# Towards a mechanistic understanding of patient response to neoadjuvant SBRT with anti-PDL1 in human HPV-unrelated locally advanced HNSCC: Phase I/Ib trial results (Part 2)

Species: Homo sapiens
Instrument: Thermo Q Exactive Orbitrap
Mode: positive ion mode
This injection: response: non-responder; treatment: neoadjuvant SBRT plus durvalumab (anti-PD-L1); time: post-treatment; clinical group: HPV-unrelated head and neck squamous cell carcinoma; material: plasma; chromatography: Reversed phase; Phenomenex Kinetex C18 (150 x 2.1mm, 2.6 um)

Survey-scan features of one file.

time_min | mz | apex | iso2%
0.67 | 436.883 | 7.7e5 | -
0.67 | 94.065 | 6.8e5 | -
0.67 | 126.022 | 5.7e5 | -
0.68 | 121.072 | 1.9e6 | -
0.68 | 122.027 | 9.4e5 | -
0.68 | 116.070 | 4.4e7 | 1
0.68 | 70.065 | 2.1e6 | -
0.68 | 258.980 | 2.1e6 | -
0.68 | 102.066 | 1.2e6 | -
0.68 | 179.048 | 4.9e5 | -
0.69 | 215.016 | 6.6e8 | 1
0.69 | 86.096 | 1.9e8 | -
0.69 | 118.086 | 1.1e8 | 8
0.69 | 132.102 | 8.9e7 | -
0.69 | 236.998 | 4.3e7 | 1
0.69 | 407.043 | 3.8e7 | 3
0.69 | 204.123 | 3.4e7 | -
0.69 | 72.081 | 2.8e7 | -
0.69 | 182.081 | 2.4e7 | -
0.69 | 129.018 | 1.5e7 | -
0.69 | 193.034 | 1.2e7 | -
0.69 | 169.035 | 1.2e7 | -
0.69 | 147.029 | 9.7e6 | -
0.69 | 175.024 | 9.1e6 | -
0.69 | 230.990 | 6.7e6 | -
0.69 | 136.076 | 6.6e6 | -
0.69 | 137.046 | 6.4e6 | 5
0.69 | 139.003 | 5.9e6 | -
0.69 | 150.058 | 4.7e6 | -
0.69 | 165.055 | 4.6e6 | -
0.69 | 144.102 | 4.3e6 | -
0.69 | 130.086 | 4.2e6 | -
0.69 | 229.154 | 3.8e6 | -
0.69 | 160.133 | 3.3e6 | -
0.69 | 430.028 | 3.2e6 | -
0.69 | 310.113 | 3.1e6 | -
0.69 | 324.128 | 2.7e6 | -
0.69 | 405.026 | 2.4e6 | -
0.69 | 157.013 | 2.4e6 | -
0.69 | 252.972 | 2.1e6 | -
0.69 | 621.052 | 1.9e6 | -
0.69 | 111.008 | 1.9e6 | -
0.69 | 102.128 | 1.7e6 | -
0.69 | 123.044 | 1.6e6 | -
0.69 | 218.138 | 1.5e6 | -
0.69 | 154.969 | 1.3e6 | -
0.69 | 159.028 | 1.1e6 | -
0.69 | 148.097 | 9.4e5 | -
0.69 | 186.113 | 8.5e5 | -
0.69 | 192.069 | 7.7e5 | -
0.69 | 84.044 | 7.6e5 | -
0.69 | 163.054 | 7.5e5 | -
0.69 | 119.049 | 7.3e5 | -
0.69 | 153.066 | 6.6e5 | -
0.69 | 229.118 | 5.8e5 | -
0.69 | 188.128 | 5.5e5 | -
0.69 | 291.069 | 5.0e5 | -
0.69 | 232.154 | 5.0e5 | -
0.69 | 232.988 | 4.7e5 | -
0.69 | 210.061 | 5.4e7 | 1
0.69 | 699.865 | 3.1e7 | 2
0.69 | 166.086 | 1.6e7 | -
0.69 | 731.855 | 1.4e7 | 2
0.69 | 745.871 | 1.1e7 | 4
0.69 | 188.070 | 3.9e6 | -
0.69 | 729.839 | 3.7e6 | -
0.69 | 205.097 | 3.5e6 | -
0.69 | 795.850 | 3.4e6 | -
0.69 | 144.982 | 3.4e6 | -
0.69 | 256.042 | 2.9e6 | -
0.69 | 98.984 | 2.3e6 | -
0.69 | 146.980 | 1.6e6 | -
0.69 | 441.978 | 1.4e6 | -
0.69 | 133.032 | 1.2e6 | -
0.69 | 727.836 | 1.0e6 | -
0.69 | 440.980 | 9.0e5 | -
0.69 | 763.827 | 9.0e5 | -
0.69 | 437.972 | 8.2e5 | -
0.69 | 146.027 | 7.1e5 | -
0.69 | 409.019 | 6.6e5 | -
0.69 | 229.031 | 5.9e5 | -
0.69 | 615.034 | 5.8e5 | -
0.69 | 308.021 | 4.9e5 | -
0.70 | 828.785 | 2.1e7 | 4
0.70 | 172.133 | 1.2e7 | -
0.70 | 850.767 | 2.7e6 | -
0.70 | 779.855 | 2.0e6 | -
0.70 | 652.732 | 1.7e6 | 8
0.70 | 760.845 | 1.7e6 | -
0.70 | 154.123 | 1.4e6 | -
0.70 | 785.903 | 1.1e6 | -
0.70 | 818.866 | 9.5e5 | -
0.70 | 703.824 | 9.0e5 | -
0.70 | 290.978 | 5.9e5 | -
0.70 | 212.143 | 4.9e5 | -
0.70 | 636.758 | 5.0e7 | 1
0.70 | 761.826 | 6.4e5 | -
0.71 | 658.740 | 7.2e5 | -
0.73 | 631.803 | 1.7e8 | 1
0.73 | 83.060 | 1.9e7 | -
